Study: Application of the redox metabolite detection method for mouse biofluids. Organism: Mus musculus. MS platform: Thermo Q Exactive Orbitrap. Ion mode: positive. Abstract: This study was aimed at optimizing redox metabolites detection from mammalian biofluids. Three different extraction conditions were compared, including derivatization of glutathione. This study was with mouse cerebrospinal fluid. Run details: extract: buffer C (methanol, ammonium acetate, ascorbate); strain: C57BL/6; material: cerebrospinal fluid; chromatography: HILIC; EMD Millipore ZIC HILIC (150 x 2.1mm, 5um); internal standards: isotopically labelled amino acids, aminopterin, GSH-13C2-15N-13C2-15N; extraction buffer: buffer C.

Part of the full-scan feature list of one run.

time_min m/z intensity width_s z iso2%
6.55 139.050 4.3e5 15 1 -
6.55 487.178 1.7e5 14 1 -
6.57 415.098 2.4e5 26 - -
6.57 141.066 1.7e5 23 - -
6.60 236.998 2.0e5 23 - -
6.62 159.076 1.5e5 21 - -
6.65 433.108 1.5e5 36 - -
6.67 74.096 5.7e6 39 - -
6.67 185.165 1.7e5 36 - -
6.72 229.154 2.0e5 18 - -
6.75 224.113 1.5e5 26 - -
6.77 157.061 5.5e5 15 1 -
6.77 451.007 3.4e5 20 1 -
6.80 174.998 6.1e5 21 - -
6.80 387.103 3.4e5 39 1 -
6.80 152.057 2.0e5 21 - -
6.87 303.082 2.2e5 15 1 -
6.90 204.087 1.5e5 62 - -
6.92 217.082 3.5e6 15 1 1
6.92 199.071 5.7e5 15 1 -
7.05 275.087 1.1e6 39 - -
7.05 170.092 5.0e5 15 1 -
7.05 456.162 1.7e5 14 1 -
7.05 297.069 1.5e5 35 - -
7.07 124.100 8.6e5 18 - -
7.07 77.091 2.1e5 15 - -
7.10 120.065 3.5e6 23 1 -
7.15 118.086 3.1e5 18 - -
7.18 238.099 5.7e5 8 1 29
7.18 185.092 4.2e5 6 - -
7.18 239.139 3.1e5 507 - -
7.18 167.081 2.5e5 14 - -
7.18 268.104 1.8e5 6 - -
7.18 137.046 1.5e5 6 - -
7.20 139.123 1.4e6 6 - -
7.20 111.092 6.5e5 6 - -
7.20 113.107 3.7e5 29 1 -
7.20 167.154 2.4e5 8 - -
7.20 183.149 1.5e5 9 - -
7.28 74.096 5.9e6 11 - -
7.28 122.084 4.8e6 8 - -
7.30 263.076 3.2e5 26 1 -
7.30 118.123 2.8e5 27 - -
7.38 252.009 2.1e5 21 - -
7.40 230.027 2.1e6 21 1 -
7.40 239.064 3.1e5 20 - -
7.43 122.084 8.8e6 11 - -
7.43 225.071 1.3e6 21 1 -
7.43 190.034 1.1e6 23 1 -
7.43 217.082 1.0e6 18 1 -
7.43 208.045 8.4e5 21 1 -
7.43 144.029 3.3e5 23 - -
7.45 75.076 3.1e5 17 - -
7.45 116.071 2.9e5 20 - -
7.48 253.103 1.2e6 23 1 -
7.48 121.081 2.9e5 18 - -
7.48 246.001 2.3e5 20 - -
7.50 74.096 6.6e6 17 - -
7.50 182.081 9.9e5 18 1 -
7.50 136.076 1.8e5 20 - -
7.53 170.092 3.5e5 17 - -
7.53 201.050 1.4e5 17 - -
7.55 192.108 2.7e6 20 - -
7.55 174.085 5.4e5 20 - -
7.55 165.055 2.6e5 18 - -
7.55 189.123 2.0e5 18 - -
7.58 145.099 5.2e5 20 - -
7.58 191.105 1.5e5 18 - -
7.65 74.096 6.6e6 18 - -
7.65 256.092 1.4e6 20 1 -
7.65 236.014 1.2e6 29 1 -
7.65 156.029 2.3e5 39 - -
7.65 449.039 2.2e5 21 - -
7.65 150.076 1.5e5 21 - -
7.68 274.103 1.4e6 18 1 -
7.68 387.103 3.8e5 24 1 -
7.68 329.061 3.6e5 15 1 -
7.68 189.087 3.6e5 20 - -
7.68 230.113 1.6e5 23 - -
7.70 122.081 4.0e5 17 - -
7.80 276.071 1.9e5 26 - -
7.85 278.086 7.2e5 21 1 -
7.88 318.079 3.5e5 24 - -
7.88 221.113 1.9e5 32 - -
7.95 203.066 3.1e6 16 1 -
7.95 162.112 2.4e6 15 1 -
7.95 130.159 1.6e6 126 1 -
7.95 185.056 9.9e5 16 1 -
7.95 225.048 6.6e5 16 - -
7.95 209.003 5.1e5 18 1 -
7.95 249.108 4.6e5 21 1 -
7.95 167.045 3.4e5 16 1 -
7.95 296.097 1.7e5 23 - -
7.98 155.045 3.3e5 21 - -
7.98 160.133 3.2e5 16 - -
7.98 137.035 2.2e5 16 - -
8.05 74.096 6.1e6 7 - -
8.05 175.108 5.0e5 16 1 -
8.05 218.113 2.3e5 18 - -
8.08 212.095 3.7e6 41 1 5
